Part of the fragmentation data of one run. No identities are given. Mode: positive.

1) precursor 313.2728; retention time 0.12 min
95.086 [100]; 85.101 [78]; 81.070 [68]; 83.086 [61]; 109.101 [54]; 97.101 [45]; 123.118 [35]; 121.102 [24]
93.071 [22]; 223.207 [17]; 205.197 [14]; 135.118 [13]; 149.134 [13]; 257.252 [13]; 103.076 [13]; 97.066 [11]
107.086 [10]; 89.061 [10]

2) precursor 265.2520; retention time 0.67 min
95.085 [100]; 81.070 [77]; 97.101 [54]; 109.101 [54]; 83.086 [52]; 135.117 [40]; 121.102 [37]; 123.117 [33]
247.242 [31]; 93.070 [29]; 107.087 [22]; 85.102 [22]; 237.911 [21]; 111.118 [20]; 149.135 [18]; 137.134 [16]
79.055 [14]; 133.103 [14]

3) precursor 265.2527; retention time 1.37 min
95.086 [100]; 81.070 [72]; 109.101 [60]; 83.086 [47]; 97.101 [44]; 135.117 [33]; 247.242 [32]; 121.103 [30]
85.101 [25]; 107.086 [23]; 123.118 [22]; 149.134 [22]; 93.071 [22]; 111.118 [18]; 237.913 [16]; 231.214 [13]
133.103 [12]; 111.081 [12]

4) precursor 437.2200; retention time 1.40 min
437.217 [100]; 243.101 [33]; 217.105 [31]; 419.207 [11]; 121.102 [2]; 312.133 [2]; 83.087 [2]; 212.065 [2]

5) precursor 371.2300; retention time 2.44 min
89.060 [100]; 133.086 [52]; 177.115 [13]; 327.206 [7]; 134.091 [6]; 91.058 [5]; 90.063 [4]; 325.118 [3]
147.118 [2]; 371.234 [2]; 95.086 [2]; 107.071 [2]; 147.066 [2]; 109.102 [2]; 305.165 [2]; 121.102 [2]
81.071 [2]; 361.012 [1]

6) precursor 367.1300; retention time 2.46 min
321.122 [100]; 277.095 [28]; 233.070 [21]; 322.125 [15]; 251.080 [15]; 207.054 [14]; 189.044 [5]; 163.028 [5]
278.103 [3]; 321.069 [3]; 181.041 [2]; 323.129 [2]; 252.086 [2]; 259.088 [1]; 119.003 [1]; 234.076 [1]
90.977 [1]

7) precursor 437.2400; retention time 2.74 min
437.236 [100]; 140.068 [11]; 81.071 [1]; 205.198 [1]; 269.176 [1]

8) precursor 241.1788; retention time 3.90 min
241.178 [100]; 109.101 [53]; 81.070 [31]; 95.086 [27]; 83.086 [22]; 121.101 [19]; 97.101 [16]; 127.112 [15]
123.117 [15]; 205.196 [15]; 107.087 [14]; 135.117 [13]; 149.134 [13]; 93.071 [11]; 97.066 [11]; 200.204 [10]
125.098 [8]; 163.150 [7]

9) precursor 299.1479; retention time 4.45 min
135.083 [100]; 107.087 [58]; 95.087 [34]; 81.071 [30]; 129.057 [29]; 109.103 [28]; 264.237 [27]; 83.050 [25]
147.068 [20]; 89.061 [20]; 97.103 [20]; 83.087 [20]; 111.046 [18]; 85.030 [15]; 123.119 [15]; 121.103 [12]
136.086 [11]; 85.102 [11]

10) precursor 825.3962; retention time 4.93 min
437.194 [100]; 184.073 [51]; 438.197 [29]; 411.190 [11]; 86.096 [6]; 437.110 [3]; 439.208 [3]; 411.279 [3]
412.198 [2]; 303.124 [1]; 125.000 [1]

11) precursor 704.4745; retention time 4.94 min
290.268 [100]; 272.258 [19]; 291.272 [18]; 254.248 [17]; 273.262 [4]; 242.248 [3]; 255.252 [3]; 236.237 [2]
224.237 [2]; 437.195 [1]; 95.086 [1]; 81.070 [1]; 119.086 [1]; 97.102 [1]; 83.086 [1]; 292.274 [1]
90.056 [1]; 272.231 [1]

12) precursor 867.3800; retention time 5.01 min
453.179 [100]; 437.194 [70]; 454.183 [22]; 438.197 [20]; 455.178 [6]; 453.077 [3]; 84.081 [3]; 102.092 [3]
123.118 [1]; 439.204 [1]

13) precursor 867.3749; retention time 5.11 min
453.168 [100]; 437.194 [56]; 454.171 [29]; 438.197 [16]; 455.168 [7]; 453.106 [4]; 435.170 [1]; 439.199 [1]
229.006 [1]

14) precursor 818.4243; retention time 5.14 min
119.086 [100]; 135.080 [30]; 415.212 [16]; 120.089 [10]; 331.130 [7]; 387.193 [6]; 281.138 [5]; 416.215 [5]
107.086 [5]; 129.055 [3]; 147.065 [3]; 136.084 [3]; 133.065 [2]; 83.049 [2]; 111.044 [2]; 175.015 [2]
388.196 [1]; 332.134 [1]

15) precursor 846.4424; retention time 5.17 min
119.086 [100]; 135.080 [30]; 415.211 [17]; 120.089 [10]; 281.138 [5]; 416.215 [5]; 107.085 [5]; 129.055 [3]
136.084 [3]; 147.065 [3]; 111.044 [2]; 133.065 [2]; 91.054 [1]; 83.049 [1]; 85.029 [1]

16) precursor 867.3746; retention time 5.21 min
453.167 [100]; 437.194 [79]; 454.171 [28]; 438.197 [23]; 455.168 [7]; 268.263 [5]; 269.267 [2]; 439.200 [2]
119.086 [2]; 465.183 [2]; 387.200 [1]; 331.136 [1]; 303.126 [1]; 438.139 [1]; 454.110 [1]

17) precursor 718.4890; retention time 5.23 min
304.284 [100]; 305.287 [21]; 286.274 [18]; 268.263 [15]; 287.277 [3]; 269.267 [3]; 256.263 [2]; 250.253 [2]
238.253 [2]; 306.289 [2]; 95.086 [2]; 119.086 [1]; 81.070 [1]; 122.081 [1]

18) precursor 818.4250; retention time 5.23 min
119.086 [100]; 135.080 [30]; 415.212 [17]; 120.089 [10]; 331.130 [7]; 387.193 [6]; 281.138 [6]; 416.215 [5]
107.086 [5]; 129.055 [3]; 147.065 [3]; 136.084 [3]; 111.044 [2]; 133.065 [2]; 91.054 [2]; 83.049 [2]
175.015 [2]; 388.197 [1]

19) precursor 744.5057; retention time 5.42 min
330.300 [100]; 294.279 [51]; 331.304 [24]; 312.289 [20]; 119.086 [14]; 295.283 [11]; 264.268 [6]; 95.086 [4]
313.293 [4]; 437.194 [4]; 276.269 [4]; 135.081 [3]; 81.070 [3]; 506.385 [3]; 109.102 [3]; 294.248 [2]
332.315 [2]; 123.118 [2]

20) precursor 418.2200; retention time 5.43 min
119.086 [100]; 120.089 [69]; 121.092 [19]; 135.080 [4]; 136.084 [3]; 91.054 [3]; 107.086 [2]; 133.065 [2]
92.058 [1]; 108.089 [1]; 137.087 [1]; 134.068 [1]

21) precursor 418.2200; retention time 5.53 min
119.086 [100]; 120.089 [69]; 121.092 [18]; 135.080 [4]; 133.065 [3]; 237.164 [3]; 91.054 [3]; 136.084 [2]
107.085 [2]; 134.068 [2]; 92.058 [1]; 108.089 [1]; 137.087 [1]

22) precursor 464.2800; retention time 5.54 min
215.128 [100]; 464.280 [97]; 271.190 [63]; 125.096 [16]; 97.101 [14]; 216.131 [13]; 272.194 [13]; 189.112 [5]
220.112 [5]; 83.086 [4]; 107.086 [4]; 194.097 [3]; 211.169 [3]; 135.081 [3]; 331.129 [2]; 197.117 [2]
408.108 [2]; 81.070 [2]

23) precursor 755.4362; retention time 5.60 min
437.193 [100]; 438.197 [33]; 341.230 [15]; 303.120 [4]; 439.199 [3]; 227.201 [3]; 342.233 [3]; 89.060 [2]
133.087 [1]; 438.139 [1]; 119.087 [1]; 228.207 [1]

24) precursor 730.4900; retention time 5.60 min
316.284 [100]; 318.300 [65]; 317.288 [21]; 119.086 [17]; 300.289 [13]; 282.279 [12]; 268.263 [7]; 280.263 [6]
298.274 [6]; 75.064 [5]; 316.251 [5]; 437.193 [4]; 135.081 [4]; 520.400 [4]; 286.274 [4]; 315.190 [3]
95.086 [2]; 252.273 [2]

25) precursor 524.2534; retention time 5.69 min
451.165 [100]; 331.130 [49]; 395.102 [33]; 452.168 [26]; 387.193 [20]; 433.154 [17]; 377.092 [17]; 165.031 [12]
175.015 [11]; 332.134 [10]; 83.049 [8]; 117.010 [7]; 396.106 [7]; 321.029 [5]; 434.157 [5]; 388.197 [5]
275.067 [5]; 339.040 [5]

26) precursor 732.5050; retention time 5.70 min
318.300 [100]; 319.303 [21]; 300.289 [21]; 282.279 [17]; 283.282 [4]; 301.293 [4]; 270.279 [3]; 264.269 [2]
252.268 [2]; 437.193 [2]; 95.086 [2]; 320.306 [1]; 81.070 [1]; 227.200 [1]; 83.086 [1]; 265.250 [1]
97.101 [1]; 109.101 [1]

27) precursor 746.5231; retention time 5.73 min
332.316 [100]; 333.319 [21]; 314.305 [20]; 296.294 [19]; 437.193 [5]; 184.073 [5]; 315.308 [5]; 297.297 [4]
284.295 [2]; 278.284 [2]; 95.086 [2]; 266.284 [2]; 81.070 [1]; 334.323 [1]; 438.197 [1]; 90.055 [1]
119.086 [1]; 109.101 [1]

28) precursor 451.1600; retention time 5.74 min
331.130 [100]; 395.102 [73]; 175.016 [49]; 377.091 [42]; 165.031 [41]; 83.049 [31]; 117.010 [24]; 387.193 [23]
433.154 [21]; 275.068 [19]; 332.134 [18]; 396.106 [14]; 321.028 [13]; 339.040 [13]; 135.020 [10]; 231.078 [10]
313.119 [10]; 147.021 [9]

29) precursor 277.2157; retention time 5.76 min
93.070 [100]; 95.086 [93]; 81.070 [90]; 121.101 [67]; 107.086 [66]; 221.117 [57]; 135.117 [52]; 109.101 [47]
119.086 [45]; 79.054 [44]; 105.070 [43]; 147.117 [42]; 133.065 [41]; 149.025 [41]; 133.101 [37]; 111.044 [37]
91.054 [35]; 149.132 [28]

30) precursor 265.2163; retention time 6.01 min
95.086 [100]; 81.070 [83]; 147.117 [79]; 265.220 [77]; 109.101 [61]; 121.101 [48]; 229.195 [44]; 93.070 [43]
247.206 [43]; 107.086 [43]; 135.117 [42]; 123.117 [36]; 83.086 [35]; 111.081 [35]; 85.065 [34]; 149.133 [33]
133.101 [27]; 97.101 [27]

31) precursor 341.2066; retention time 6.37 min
341.206 [100]; 301.140 [81]; 302.144 [10]; 95.086 [4]; 81.070 [3]; 109.101 [2]; 123.117 [2]; 83.086 [2]
117.055 [2]; 297.063 [2]; 97.101 [1]; 107.085 [1]; 121.101 [1]; 313.145 [1]; 135.117 [1]; 137.133 [1]
111.116 [1]; 119.085 [1]

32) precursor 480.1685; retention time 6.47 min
439.141 [100]; 440.144 [28]; 457.151 [10]; 112.028 [9]; 328.226 [8]; 223.127 [5]; 383.331 [5]; 328.728 [5]
480.169 [4]; 95.085 [3]; 223.049 [3]; 81.070 [3]; 441.147 [3]; 227.201 [3]; 217.128 [3]; 89.060 [3]
99.044 [3]; 458.156 [3]

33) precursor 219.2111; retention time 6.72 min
121.103 [100]; 135.119 [64]; 107.087 [42]; 81.071 [41]; 95.087 [36]; 93.071 [36]; 149.135 [29]; 79.055 [20]
109.103 [19]; 137.135 [16]; 123.119 [15]; 122.106 [14]; 163.151 [14]; 136.122 [9]; 83.087 [8]; 203.147 [7]
149.015 [7]; 161.099 [6]

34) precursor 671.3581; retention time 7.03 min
654.332 [100]; 369.183 [53]; 181.026 [50]; 655.336 [47]; 598.270 [33]; 83.049 [28]; 313.119 [22]; 637.305 [19]
542.207 [14]; 599.273 [13]; 370.186 [13]; 174.031 [10]; 581.243 [10]; 230.094 [9]; 227.047 [9]; 283.108 [8]
638.309 [8]; 656.339 [6]

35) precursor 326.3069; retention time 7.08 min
310.310 [100]; 326.311 [79]; 95.086 [38]; 83.086 [36]; 81.070 [34]; 121.101 [28]; 97.101 [27]; 135.117 [25]
109.101 [20]; 309.284 [18]; 93.070 [16]; 280.299 [15]; 107.086 [14]; 308.295 [12]; 79.054 [11]; 292.300 [10]
149.133 [9]; 111.117 [9]

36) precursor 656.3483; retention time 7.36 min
331.130 [100]; 433.153 [90]; 639.321 [77]; 387.193 [47]; 640.325 [37]; 267.122 [34]; 377.091 [33]; 175.015 [29]
323.185 [28]; 117.010 [26]; 181.026 [23]; 83.049 [23]; 434.157 [22]; 369.183 [19]; 332.134 [18]; 321.029 [14]
163.112 [14]; 583.259 [12]

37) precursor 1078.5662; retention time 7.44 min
119.086 [100]; 133.065 [17]; 531.274 [13]; 120.089 [8]; 263.128 [8]; 532.278 [5]; 441.319 [3]; 397.201 [3]
111.044 [2]; 411.181 [2]; 307.117 [2]; 91.054 [2]; 135.080 [2]; 235.148 [2]; 129.055 [2]; 243.102 [2]
83.049 [1]; 442.322 [1]

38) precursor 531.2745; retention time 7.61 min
119.086 [100]; 133.065 [14]; 120.089 [10]; 91.054 [3]; 263.128 [2]; 111.044 [2]; 135.080 [1]; 134.068 [1]
83.049 [1]; 107.049 [1]; 235.148 [1]

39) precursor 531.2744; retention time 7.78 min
119.086 [100]; 107.049 [21]; 133.065 [16]; 149.060 [12]; 120.089 [10]; 321.279 [5]; 91.054 [3]; 89.060 [3]
163.112 [2]; 167.070 [2]; 133.086 [2]; 237.164 [2]; 111.044 [2]; 108.053 [2]; 263.128 [2]; 447.347 [2]
134.068 [1]; 95.086 [1]

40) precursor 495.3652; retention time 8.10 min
495.366 [100]; 250.253 [2]; 283.262 [2]; 479.350 [1]; 165.089 [1]; 465.336 [1]; 95.086 [1]; 81.071 [1]
236.241 [1]; 261.150 [1]; 233.151 [1]; 284.266 [1]; 399.288 [1]

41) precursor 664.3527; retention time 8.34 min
621.311 [100]; 622.314 [45]; 223.052 [35]; 509.185 [29]; 279.114 [18]; 433.154 [16]; 453.123 [14]; 565.248 [13]
510.189 [13]; 271.205 [10]; 147.117 [10]; 335.177 [10]; 215.143 [7]; 566.252 [7]; 244.997 [7]; 224.055 [6]
623.317 [6]; 241.062 [6]

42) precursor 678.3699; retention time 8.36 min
509.186 [100]; 621.311 [82]; 223.052 [81]; 565.248 [46]; 279.114 [44]; 453.123 [41]; 335.177 [28]; 271.206 [28]
504.405 [27]; 505.404 [18]; 215.143 [16]; 241.066 [13]; 397.060 [13]; 190.123 [9]; 297.124 [8]; 622.312 [8]
159.081 [8]; 147.117 [7]

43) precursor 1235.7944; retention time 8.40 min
643.293 [100]; 615.496 [42]; 644.296 [36]; 616.499 [16]; 645.299 [4]; 617.503 [2]; 684.319 [1]; 1089.635 [1]
280.263 [1]

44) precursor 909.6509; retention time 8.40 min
909.649 [100]; 907.649 [1]

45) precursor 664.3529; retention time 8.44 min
621.310 [100]; 622.314 [43]; 223.052 [34]; 509.185 [31]; 433.154 [19]; 279.114 [18]; 453.122 [16]; 510.189 [12]
565.248 [10]; 271.205 [10]; 147.117 [10]; 335.177 [9]; 215.143 [8]; 623.317 [7]; 244.997 [7]; 241.062 [6]
566.252 [5]; 377.091 [5]

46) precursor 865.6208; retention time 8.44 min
865.622 [100]; 184.076 [1]; 124.088 [1]; 219.178 [1]

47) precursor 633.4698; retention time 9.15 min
633.469 [100]; 227.200 [2]; 241.215 [2]; 264.268 [2]; 255.232 [2]; 95.086 [2]; 213.186 [1]; 81.071 [1]
109.102 [1]; 236.241 [1]; 265.274 [1]; 121.102 [1]; 361.240 [1]

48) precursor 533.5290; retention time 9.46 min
97.102 [100]; 83.087 [90]; 219.215 [77]; 95.087 [66]; 81.071 [56]; 135.119 [55]; 237.226 [54]; 149.135 [45]
121.103 [44]; 109.103 [43]; 111.118 [42]; 163.151 [32]; 85.102 [30]; 107.087 [28]; 123.119 [26]; 93.071 [25]
447.346 [24]; 191.182 [24]

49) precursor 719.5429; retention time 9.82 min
719.543 [100]; 255.232 [20]; 227.201 [3]; 283.262 [3]; 269.247 [2]; 256.235 [2]; 241.216 [2]; 255.206 [1]
81.070 [1]; 95.086 [1]; 479.344 [1]; 255.194 [1]; 109.102 [1]; 465.328 [1]; 284.272 [1]

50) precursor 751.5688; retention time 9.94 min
751.569 [100]; 95.085 [2]; 409.404 [2]; 81.071 [1]; 507.441 [1]; 109.102 [1]; 497.346 [1]; 83.086 [1]
121.101 [1]; 495.441 [1]; 85.101 [1]; 135.118 [1]; 481.435 [1]; 523.371 [1]; 97.102 [1]

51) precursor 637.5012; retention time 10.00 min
637.501 [100]; 236.237 [2]; 339.289 [1]; 81.070 [1]; 95.086 [1]; 603.535 [1]; 121.101 [1]; 313.274 [1]
283.267 [1]; 123.118 [1]; 109.102 [1]; 367.327 [1]; 264.272 [1]; 365.314 [1]

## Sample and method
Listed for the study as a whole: Homo sapiens, Propionibacterium acnes
MS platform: Q Exactive
Preparation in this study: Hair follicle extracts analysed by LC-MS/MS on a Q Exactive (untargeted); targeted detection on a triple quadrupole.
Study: hair follicles propimycin detection
Keywords: skin, hair follicles, antibiotics, propimycin, cyclic peptide
Repository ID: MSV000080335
